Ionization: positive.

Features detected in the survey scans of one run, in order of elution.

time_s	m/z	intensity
108	330.067	3.5e1
109	643.194	8.1e0
111	241.162	2.2e1
111	117.936	1.3e1
112	123.047	4.9e1
112	229.158	3.1e1
113	113.967	4.6e1
113	130.053	4.0e1
113	308.584	1.6e1
113	269.163	3.5e1
113	130.056	3.5e1
113	213.983	3.2e1
113	538.137	3.0e1
113	241.159	2.9e1
113	275.569	2.7e1
113	152.060	2.6e1
113	292.992	1.3e1
114	259.050	1.4e1
114	113.970	4.2e1
114	219.056	1.0e1
115	142.056	2.8e1
115	145.017	1.3e1
115	130.012	9.1e0
115	159.030	9.0e0
116	205.042	4.1e1
116	111.032	1.1e1
116	114.973	1.0e1
116	143.959	9.1e0
118	165.063	9.1e0
118	260.166	2.5e1
118	121.067	1.4e1
120	158.013	1.5e1
120	114.969	1.2e1
120	145.939	1.0e1
120	117.939	9.9e0
121	110.020	7.1e0
121	111.026	1.6e1
122	258.156	2.2e1
122	115.971	7.4e0
122	152.060	4.9e1
122	284.108	3.4e1
122	116.074	1.7e1
122	158.007	1.6e1
122	229.162	1.5e1
123	284.103	2.9e1
123	258.147	1.6e1
124	130.011	1.6e1
125	128.954	4.7e1
125	186.964	2.5e1
125	239.112	1.8e1
125	143.969	1.1e1
126	114.974	2.1e1
127	184.068	4.7e1
127	112.960	1.1e1
128	111.021	2.0e1
128	158.005	2.1e1
131	261.152	3.8e1
132	158.011	1.9e1
132	145.932	1.1e1
132	102.017	9.1e0
133	102.013	1.1e1
135	112.964	1.1e1
135	115.972	8.1e0
136	117.939	9.1e0
137	100.511	8.1e0
138	538.136	1.9e1
140	186.966	2.5e1
141	130.011	9.1e0
142	128.958	3.8e1
142	102.013	9.1e0
142	141.964	4.4e1
143	114.971	1.8e1
143	159.973	1.0e1
145	128.955	4.6e1
146	169.985	1.0e1
146	117.937	9.1e0
147	156.969	1.0e1
147	138.059	1.3e1
148	158.007	2.2e1
148	110.020	7.5e0
150	115.967	1.0e1
150	304.160	8.1e0
151	247.972	4.7e1
151	189.960	4.1e1
153	103.055	1.7e1
153	149.064	2.0e1
154	114.973	1.3e1
155	111.989	9.4e0
155	182.973	9.1e0
155	156.973	1.2e1
156	112.957	1.1e1
157	145.932	1.3e1
157	115.974	9.1e0
157	102.022	1.0e1
158	384.122	3.6e1
159	111.977	8.1e0
160	227.106	1.0e1
160	111.021	2.4e1
160	123.049	1.3e1
161	165.057	2.1e1
